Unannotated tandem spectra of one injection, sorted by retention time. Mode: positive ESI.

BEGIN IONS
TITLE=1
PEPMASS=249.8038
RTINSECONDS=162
70.006 71
84.027 25
95.009 15
110.025 100
112.040 20
129.058 18
176.084 21
194.098 13
231.099 58
238.142 17
END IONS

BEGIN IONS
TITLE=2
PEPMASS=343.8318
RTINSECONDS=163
70.007 35
84.027 30
110.024 100
120.037 18
129.060 25
130.044 16
147.074 21
244.143 43
266.140 15
274.134 15
END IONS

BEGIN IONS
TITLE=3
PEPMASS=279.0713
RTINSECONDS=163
91.998 17
98.926 22
107.997 63
116.941 9
124.044 100
155.975 47
186.002 21
204.015 63
213.087 25
279.071 14
END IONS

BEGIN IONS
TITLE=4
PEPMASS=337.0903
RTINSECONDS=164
70.006 21
83.990 11
84.028 14
110.024 100
120.035 12
129.060 28
147.079 11
240.104 10
244.145 14
337.090 24
END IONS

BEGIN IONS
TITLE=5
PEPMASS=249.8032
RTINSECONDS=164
70.007 39
84.028 22
110.024 80
112.041 32
129.059 13
167.083 14
176.086 35
209.111 14
221.113 15
231.097 100
END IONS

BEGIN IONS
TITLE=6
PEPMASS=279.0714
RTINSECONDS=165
91.998 22
98.926 21
107.997 69
122.027 11
124.043 100
155.974 51
186.001 19
204.015 45
213.086 22
279.070 13
END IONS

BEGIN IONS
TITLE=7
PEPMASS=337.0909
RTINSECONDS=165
70.007 26
84.027 21
110.025 100
129.061 23
130.043 16
147.075 10
217.104 10
244.140 13
292.966 25
337.089 22
END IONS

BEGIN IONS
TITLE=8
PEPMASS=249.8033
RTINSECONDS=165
70.007 58
84.026 21
110.025 100
112.040 44
129.060 13
176.084 21
195.082 17
231.100 95
238.142 17
246.141 12
END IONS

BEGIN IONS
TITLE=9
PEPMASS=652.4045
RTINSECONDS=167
147.038 8
169.098 17
185.133 7
197.098 9
213.132 12
244.106 100
245.108 10
310.197 15
337.092 6
440.244 14
END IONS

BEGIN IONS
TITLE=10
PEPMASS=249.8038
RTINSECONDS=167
70.007 74
84.028 24
95.009 16
110.025 100
112.041 34
129.060 45
176.086 47
221.112 15
229.131 22
231.099 89
END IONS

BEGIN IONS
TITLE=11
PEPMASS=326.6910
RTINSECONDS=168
70.007 22
86.043 20
130.007 25
147.038 52
169.099 41
185.133 38
197.098 15
213.133 18
227.077 26
244.106 100
END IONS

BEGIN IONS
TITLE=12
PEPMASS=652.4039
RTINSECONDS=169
147.038 13
169.100 14
185.134 10
197.098 10
213.132 15
244.105 100
245.109 12
310.195 17
337.091 9
440.244 9
END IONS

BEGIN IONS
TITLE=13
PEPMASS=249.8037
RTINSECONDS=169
70.007 65
84.027 15
110.025 100
112.041 29
115.041 22
129.059 12
176.085 34
221.114 12
231.099 82
238.141 14
END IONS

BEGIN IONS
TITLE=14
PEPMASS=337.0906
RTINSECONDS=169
70.007 34
84.026 38
110.025 100
120.037 19
129.059 41
130.045 20
147.075 30
244.141 32
292.967 18
337.091 25
END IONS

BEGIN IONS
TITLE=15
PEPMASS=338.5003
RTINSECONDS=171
70.007 26
84.026 12
110.024 100
120.036 18
129.060 31
130.044 17
147.074 36
217.104 17
226.130 11
244.142 75
END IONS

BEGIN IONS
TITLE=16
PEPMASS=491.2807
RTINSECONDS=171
70.007 17
110.024 3
136.035 44
137.037 4
183.118 4
229.129 100
230.133 17
235.120 19
236.123 3
END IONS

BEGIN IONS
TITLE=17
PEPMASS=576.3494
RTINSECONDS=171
110.025 31
178.099 15
183.117 74
211.117 67
223.128 100
251.128 69
252.129 18
326.193 31
461.277 15
576.350 21
END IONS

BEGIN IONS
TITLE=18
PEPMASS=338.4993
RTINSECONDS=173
70.007 28
84.027 20
110.024 100
120.036 17
129.060 31
130.044 17
147.073 20
244.141 62
248.129 11
266.142 16
END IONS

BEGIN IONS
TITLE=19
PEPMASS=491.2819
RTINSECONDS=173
70.007 11
110.024 4
136.035 46
183.117 5
229.129 100
230.133 16
235.121 15
263.120 3
END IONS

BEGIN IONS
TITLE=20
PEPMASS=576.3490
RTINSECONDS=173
110.024 34
116.025 16
183.117 61
211.116 74
223.130 100
251.128 88
252.130 17
326.193 36
461.281 16
576.349 20
END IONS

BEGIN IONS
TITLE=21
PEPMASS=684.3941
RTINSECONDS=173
86.043 8
213.060 8
215.113 11
230.088 100
231.095 9
243.111 93
244.112 9
356.204 50
357.210 10
455.278 10
END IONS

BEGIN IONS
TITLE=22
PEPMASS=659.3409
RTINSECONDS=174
70.007 10
171.077 7
217.107 27
245.090 100
246.096 15
268.145 11
316.151 5
392.171 9
489.230 15
490.236 5
END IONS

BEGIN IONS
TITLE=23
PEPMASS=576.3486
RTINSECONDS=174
110.025 37
116.026 16
178.101 18
183.117 59
211.116 68
223.129 100
224.131 16
251.128 80
326.192 35
576.350 19
END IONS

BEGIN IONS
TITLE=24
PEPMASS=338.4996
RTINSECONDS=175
70.007 22
84.028 22
110.025 100
120.036 20
129.060 30
130.044 20
147.074 42
217.105 23
244.141 69
266.138 18
END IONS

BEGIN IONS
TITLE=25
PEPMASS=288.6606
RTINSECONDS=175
70.007 11
86.043 8
110.025 100
116.025 33
138.025 6
178.101 33
223.129 54
224.131 6
251.127 34
252.130 5
END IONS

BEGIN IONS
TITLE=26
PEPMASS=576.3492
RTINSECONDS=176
110.024 45
116.025 14
178.101 17
183.117 53
211.116 66
223.129 100
229.130 14
251.127 75
326.193 33
576.350 17
END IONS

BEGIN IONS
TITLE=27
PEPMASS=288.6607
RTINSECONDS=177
70.007 13
86.043 10
110.024 100
111.027 7
116.025 34
138.026 7
178.101 37
223.129 63
224.133 9
251.127 31
END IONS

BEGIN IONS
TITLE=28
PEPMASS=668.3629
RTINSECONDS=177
70.007 13
184.077 11
201.091 11
212.076 61
229.091 11
229.130 100
244.106 12
343.187 11
440.243 43
441.243 16
END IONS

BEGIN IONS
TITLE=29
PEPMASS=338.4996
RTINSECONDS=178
70.007 28
84.027 27
110.024 100
120.037 20
129.060 31
130.043 21
147.074 37
217.105 21
244.143 76
266.138 24
END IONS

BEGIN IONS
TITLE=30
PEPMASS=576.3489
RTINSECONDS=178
110.025 34
178.102 20
183.117 59
211.116 71
223.129 100
224.132 15
251.128 75
252.130 14
326.192 34
576.350 16
END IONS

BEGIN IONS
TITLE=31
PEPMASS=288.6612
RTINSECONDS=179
70.007 11
84.027 12
86.042 11
110.025 100
116.025 24
129.060 15
178.102 32
206.098 9
223.129 56
251.127 32
END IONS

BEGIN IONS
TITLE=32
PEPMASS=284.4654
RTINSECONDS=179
70.007 19
110.025 100
129.062 13
156.041 43
169.062 16
207.094 13
211.090 37
217.083 12
228.121 17
235.095 19
END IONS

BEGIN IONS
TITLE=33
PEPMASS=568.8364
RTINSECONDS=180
70.007 9
129.059 9
213.059 13
226.092 13
227.098 4
230.089 100
231.092 15
339.187 11
468.242 15
469.246 4
END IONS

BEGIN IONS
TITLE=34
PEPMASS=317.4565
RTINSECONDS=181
84.027 30
86.043 9
98.925 11
104.985 23
110.024 15
129.060 42
149.022 100
183.116 12
197.945 9
292.969 15
END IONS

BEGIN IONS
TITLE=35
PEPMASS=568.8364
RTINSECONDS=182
70.007 9
129.059 9
133.019 5
213.060 10
226.094 15
230.088 100
231.091 9
339.189 9
468.238 21
469.244 5
END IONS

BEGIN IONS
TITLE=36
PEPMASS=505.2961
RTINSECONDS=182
70.007 21
110.023 18
120.037 8
129.059 27
136.035 44
195.057 9
229.131 100
230.132 15
244.142 9
249.136 12
END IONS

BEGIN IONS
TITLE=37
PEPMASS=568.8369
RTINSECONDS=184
70.006 7
86.043 8
129.060 12
133.019 7
213.059 9
226.092 12
230.088 100
231.089 11
339.190 15
468.239 19
END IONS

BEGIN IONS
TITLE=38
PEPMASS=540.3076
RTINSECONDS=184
70.007 20
116.026 42
129.059 27
136.035 19
141.064 14
155.081 16
200.110 66
215.112 100
227.076 37
537.294 18
END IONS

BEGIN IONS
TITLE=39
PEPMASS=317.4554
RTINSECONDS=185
84.027 32
86.044 16
104.986 25
110.024 48
120.035 13
129.059 54
149.023 100
183.116 15
194.969 13
292.968 24
END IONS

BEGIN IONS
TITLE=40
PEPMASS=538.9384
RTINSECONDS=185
70.007 40
110.023 29
116.025 85
136.035 24
200.110 99
215.111 100
217.106 29
226.129 23
227.077 53
228.106 22
END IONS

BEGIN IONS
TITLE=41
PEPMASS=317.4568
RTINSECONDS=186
70.006 19
84.027 30
104.984 28
110.025 16
120.038 10
129.060 48
149.021 100
150.024 20
183.117 11
292.969 10
END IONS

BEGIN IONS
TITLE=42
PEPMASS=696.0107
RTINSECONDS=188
120.036 22
226.089 13
285.081 12
323.157 22
331.145 31
388.156 15
428.207 100
429.208 28
493.235 17
690.343 15
END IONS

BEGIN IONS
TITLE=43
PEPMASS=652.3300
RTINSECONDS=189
120.035 18
244.105 16
266.103 14
314.121 11
331.147 23
337.090 100
338.096 17
363.165 14
419.715 12
428.205 26
END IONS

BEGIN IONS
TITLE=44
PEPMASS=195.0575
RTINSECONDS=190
83.006 5
108.991 4
110.024 26
122.999 18
132.916 4
138.026 100
139.028 5
150.930 6
195.057 25
END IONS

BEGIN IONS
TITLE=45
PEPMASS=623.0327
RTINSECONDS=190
393.959 12
413.967 9
415.963 12
455.981 13
475.987 16
477.984 26
540.002 76
541.008 10
558.015 25
623.032 100
END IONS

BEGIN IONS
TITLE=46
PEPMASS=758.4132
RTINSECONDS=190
199.079 8
217.108 16
227.077 22
245.105 8
268.143 13
344.166 100
345.172 16
491.250 7
588.301 34
589.305 9
END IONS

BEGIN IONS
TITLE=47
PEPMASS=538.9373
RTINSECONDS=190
70.007 27
110.025 52
116.025 100
129.060 53
136.036 37
169.099 31
226.127 25
227.077 51
361.674 21
379.678 31
END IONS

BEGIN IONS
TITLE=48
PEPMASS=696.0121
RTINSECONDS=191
120.036 31
212.112 18
226.093 20
323.160 26
331.147 38
395.214 17
428.205 100
429.207 21
542.262 18
690.857 21
END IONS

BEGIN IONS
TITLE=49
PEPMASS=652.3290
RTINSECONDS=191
120.034 16
226.094 17
266.104 16
331.144 23
337.089 100
338.096 21
419.713 15
428.204 34
542.268 12
567.295 15
END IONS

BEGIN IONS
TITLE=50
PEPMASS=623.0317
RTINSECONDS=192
393.960 18
413.970 12
415.963 12
455.979 16
475.987 20
477.983 34
540.002 92
541.007 9
558.013 31
623.032 100
END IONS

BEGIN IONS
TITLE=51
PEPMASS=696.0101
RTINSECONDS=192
101.022 16
120.037 17
226.093 16
278.128 15
296.143 17
323.159 22
331.150 41
428.205 100
631.809 15
690.858 15
END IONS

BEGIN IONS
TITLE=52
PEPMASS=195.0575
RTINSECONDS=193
83.006 6
108.993 5
110.024 24
122.999 12
132.917 6
138.026 100
139.029 6
150.931 5
195.056 25
END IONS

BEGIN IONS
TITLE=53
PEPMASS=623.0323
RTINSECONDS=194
393.960 14
413.967 11
415.963 12
455.981 13
475.986 19
477.983 30
540.003 80
541.005 9
558.015 30
623.033 100
END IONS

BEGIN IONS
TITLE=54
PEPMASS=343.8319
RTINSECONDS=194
70.007 27
84.027 19
110.024 100
120.036 11
129.059 25
147.074 18
217.108 13
240.102 14
244.143 38
266.139 11
END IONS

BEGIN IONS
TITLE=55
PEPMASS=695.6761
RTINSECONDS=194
120.035 28
195.082 22
217.055 23
296.141 19
323.156 25
331.146 54
428.208 100
429.201 18
542.263 24
640.815 20
END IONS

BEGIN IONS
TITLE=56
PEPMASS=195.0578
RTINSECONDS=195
83.006 7
108.992 6
110.025 27
122.999 13
132.916 7
138.026 100
139.030 4
150.930 4
195.057 28
END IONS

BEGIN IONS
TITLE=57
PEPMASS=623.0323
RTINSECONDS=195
393.960 16
413.968 10
415.964 11
455.980 12
475.987 20
477.982 31
540.003 82
541.005 9
558.013 33
623.032 100
END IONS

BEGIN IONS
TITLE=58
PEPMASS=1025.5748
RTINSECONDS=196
455.259 16
583.321 35
584.333 11
653.397 14
781.465 41
782.470 16
827.436 100
828.440 44
829.433 12
1025.572 42
END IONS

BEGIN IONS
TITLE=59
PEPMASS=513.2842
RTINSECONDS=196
70.006 29
116.025 62
171.115 34
191.055 24
217.106 23
226.129 42
227.077 27
245.090 100
342.168 30
455.258 29
END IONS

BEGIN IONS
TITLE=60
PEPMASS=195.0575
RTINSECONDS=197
83.006 5
108.992 5
110.024 25
123.000 13
132.916 6
138.026 100
139.030 5
150.931 7
195.058 30
END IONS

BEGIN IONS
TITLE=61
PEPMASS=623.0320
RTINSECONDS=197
393.959 16
413.967 12
415.965 10
455.980 12
475.987 20
477.983 35
540.003 82
541.005 9
558.013 29
623.032 100
END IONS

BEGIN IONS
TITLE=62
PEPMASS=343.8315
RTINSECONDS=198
70.007 19
84.027 25
110.024 100
120.037 18
129.060 22
147.074 18
223.129 22
229.130 13
244.143 29
251.128 18
END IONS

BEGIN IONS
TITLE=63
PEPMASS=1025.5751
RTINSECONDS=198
342.165 8
455.259 13
555.325 8
583.321 27
781.470 43
782.454 20
827.436 100
828.445 50
829.438 9
1025.571 39
END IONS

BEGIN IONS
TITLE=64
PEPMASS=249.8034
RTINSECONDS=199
70.007 54
84.027 20
110.024 100
112.041 31
129.059 15
162.065 18
176.085 34
195.082 16
231.099 65
232.102 21
END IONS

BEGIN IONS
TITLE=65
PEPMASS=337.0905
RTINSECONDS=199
70.006 17
84.026 21
110.025 100
120.037 13
129.060 30
130.044 13
147.074 21
217.106 14
244.143 34
337.091 18
END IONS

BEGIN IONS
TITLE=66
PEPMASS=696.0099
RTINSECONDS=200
70.006 25
120.036 28
226.094 33
323.160 29
331.149 34
380.166 18
428.208 100
429.214 31
493.237 19
542.259 23
END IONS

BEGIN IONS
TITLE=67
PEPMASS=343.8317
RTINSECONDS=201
70.007 34
84.027 30
110.024 100
120.035 16
129.059 23
147.074 22
155.056 14
240.104 16
244.142 36
341.167 16
END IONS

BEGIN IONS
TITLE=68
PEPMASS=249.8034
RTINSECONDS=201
70.007 56
84.027 33
95.010 14
110.024 100
112.041 18
115.041 18
176.086 33
195.083 19
231.099 70
232.104 18
END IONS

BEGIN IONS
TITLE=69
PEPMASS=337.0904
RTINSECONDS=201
70.007 24
84.027 21
110.024 100
120.036 18
129.059 25
130.043 12
147.075 14
217.108 9
244.141 21
337.090 14
END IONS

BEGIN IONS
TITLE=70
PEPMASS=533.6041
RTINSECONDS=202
70.006 37
110.024 64
116.025 100
129.061 33
226.131 25
227.077 46
266.140 27
371.678 31
395.189 26
526.240 23
END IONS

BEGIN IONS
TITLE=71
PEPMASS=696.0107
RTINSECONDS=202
120.037 18
226.095 12
227.078 12
296.141 14
331.145 18
367.223 13
388.162 12
428.205 100
429.207 14
493.229 12
END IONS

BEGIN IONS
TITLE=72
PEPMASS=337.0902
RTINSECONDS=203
70.006 24
84.027 21
110.025 100
120.035 20
129.060 23
130.045 16
147.075 16
217.105 13
244.143 29
337.089 12
END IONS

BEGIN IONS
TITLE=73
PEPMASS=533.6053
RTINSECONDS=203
110.025 67
116.025 100
129.060 22
136.036 19
169.097 21
226.131 29
227.078 54
337.091 21
371.677 21
526.238 20
END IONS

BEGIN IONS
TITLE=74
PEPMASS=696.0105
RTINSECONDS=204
120.037 18
195.084 12
226.090 14
323.155 22
331.149 22
332.146 16
428.203 100
429.209 20
485.739 13
681.342 14
END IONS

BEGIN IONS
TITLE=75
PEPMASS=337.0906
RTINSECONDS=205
70.006 23
84.027 21
110.024 100
120.036 17
129.060 27
130.042 10
147.075 15
244.143 27
292.967 15
337.090 20
END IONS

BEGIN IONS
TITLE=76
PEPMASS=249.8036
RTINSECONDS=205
70.006 33
84.026 22
110.025 100
112.041 42
129.059 19
176.084 32
195.086 13
209.113 14
229.132 19
231.099 88
END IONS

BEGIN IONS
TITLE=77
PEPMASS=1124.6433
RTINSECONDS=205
455.257 9
583.323 43
584.326 9
653.404 13
781.466 50
782.468 24
926.507 100
927.506 51
928.506 13
1124.647 42
END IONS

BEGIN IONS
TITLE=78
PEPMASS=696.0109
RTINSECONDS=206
120.036 16
163.002 12
195.077 11
212.111 16
226.095 23
323.157 18
331.147 30
388.159 18
428.207 100
429.211 18
END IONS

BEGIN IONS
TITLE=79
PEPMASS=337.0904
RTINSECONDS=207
70.007 27
84.027 24
110.025 100
120.036 13
129.060 27
130.045 13
147.074 18
217.108 9
244.142 28
266.138 12
END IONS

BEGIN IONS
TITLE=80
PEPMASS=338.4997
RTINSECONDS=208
70.007 14
84.027 21
110.025 100
120.037 18
129.059 30
130.044 14
147.074 30
217.107 20
226.127 12
244.142 66
END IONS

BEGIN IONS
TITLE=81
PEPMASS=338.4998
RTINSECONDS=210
70.007 34
84.027 22
110.024 100
129.059 33
130.044 21
147.075 31
217.105 20
244.142 73
266.141 12
292.967 21
END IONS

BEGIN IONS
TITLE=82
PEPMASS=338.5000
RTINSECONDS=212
70.006 35
84.027 23
110.024 100
120.035 21
129.060 24
130.045 18
147.074 22
217.107 13
244.142 55
313.170 11
END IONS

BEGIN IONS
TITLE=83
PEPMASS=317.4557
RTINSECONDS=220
70.007 18
84.028 22
98.926 12
104.986 22
110.025 39
129.059 69
149.022 100
150.022 14
183.118 14
292.968 15
END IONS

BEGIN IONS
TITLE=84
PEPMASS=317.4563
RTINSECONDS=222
70.007 12
84.027 29
86.043 13
104.985 32
110.023 14
129.060 55
149.021 100
150.027 16
183.117 10
292.963 11
END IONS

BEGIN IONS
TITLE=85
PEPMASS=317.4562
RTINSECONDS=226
70.007 13
84.028 16
86.043 10
104.985 19
110.024 13
129.060 34
149.022 100
150.024 11
183.116 10
292.968 14
END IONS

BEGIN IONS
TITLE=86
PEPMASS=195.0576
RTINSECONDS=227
83.006 4
108.993 4
110.024 23
122.999 11
138.026 100
139.029 4
150.931 6
195.058 24
END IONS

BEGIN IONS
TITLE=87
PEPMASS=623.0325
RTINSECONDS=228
393.960 16
413.967 12
415.963 10
455.979 16
475.986 21
477.984 37
540.003 88
541.003 10
558.013 31
623.032 100
END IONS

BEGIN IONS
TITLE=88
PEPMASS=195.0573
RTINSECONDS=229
83.006 8
110.025 25
122.999 14
138.026 100
139.030 4
150.931 5
195.058 28
END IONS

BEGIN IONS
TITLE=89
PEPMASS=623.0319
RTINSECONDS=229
393.960 16
413.968 10
415.965 10
455.981 16
475.990 21
477.984 31
540.003 86
541.005 9
558.014 30
623.032 100
END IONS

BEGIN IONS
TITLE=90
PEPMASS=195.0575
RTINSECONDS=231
83.006 4
108.992 5
110.024 25
122.999 11
132.917 4
138.026 100
139.027 6
150.934 3
195.058 26
END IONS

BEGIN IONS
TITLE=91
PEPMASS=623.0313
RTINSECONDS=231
331.938 9
393.961 15
413.969 12
415.963 11
455.980 15
475.988 14
477.984 33
540.002 81
558.013 29
623.032 100
END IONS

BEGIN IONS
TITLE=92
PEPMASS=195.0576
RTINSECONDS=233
83.006 8
108.993 5
110.024 27
122.999 14
132.917 4
138.026 100
139.027 5
195.057 32
END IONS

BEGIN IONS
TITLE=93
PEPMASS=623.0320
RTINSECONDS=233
331.940 9
393.960 17
413.968 13
415.964 11
455.980 13
475.987 17
477.984 33
540.003 80
558.013 34
623.032 100
END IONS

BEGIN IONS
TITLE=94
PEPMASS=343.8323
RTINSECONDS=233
70.007 30
84.026 38
110.025 100
120.036 21
129.059 44
130.046 16
147.074 24
226.108 15
240.106 20
244.143 43
END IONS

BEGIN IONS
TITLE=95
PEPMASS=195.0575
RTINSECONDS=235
83.006 9
108.993 4
110.024 26
122.999 19
132.916 5
138.026 100
139.029 6
150.932 3
195.058 27
END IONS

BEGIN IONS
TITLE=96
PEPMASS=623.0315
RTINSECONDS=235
331.939 9
393.960 14
413.969 12
415.964 12
455.981 14
475.988 19
477.984 28
540.003 80
558.014 30
623.032 100
END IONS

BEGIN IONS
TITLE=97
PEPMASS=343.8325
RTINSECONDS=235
70.006 29
84.028 23
104.986 16
110.025 100
120.034 14
129.059 24
130.045 15
147.074 25
240.103 18
244.141 34
END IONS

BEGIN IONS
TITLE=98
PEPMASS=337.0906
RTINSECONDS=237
70.007 33
84.026 18
98.927 15
110.024 100
120.037 25
130.043 11
147.074 19
244.141 11
292.966 11
337.090 30
END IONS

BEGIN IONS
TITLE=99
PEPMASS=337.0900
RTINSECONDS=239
70.007 37
84.026 29
110.024 100
120.036 25
129.062 27
147.074 32
244.141 38
274.953 19
292.966 21
337.089 42
END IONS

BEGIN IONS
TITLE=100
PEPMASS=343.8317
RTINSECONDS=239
70.006 21
84.027 26
104.985 15
110.025 100
120.034 17
129.060 20
147.074 17
163.038 20
244.141 25
341.165 23
END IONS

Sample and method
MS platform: impact HD
Run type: blank
Dataset: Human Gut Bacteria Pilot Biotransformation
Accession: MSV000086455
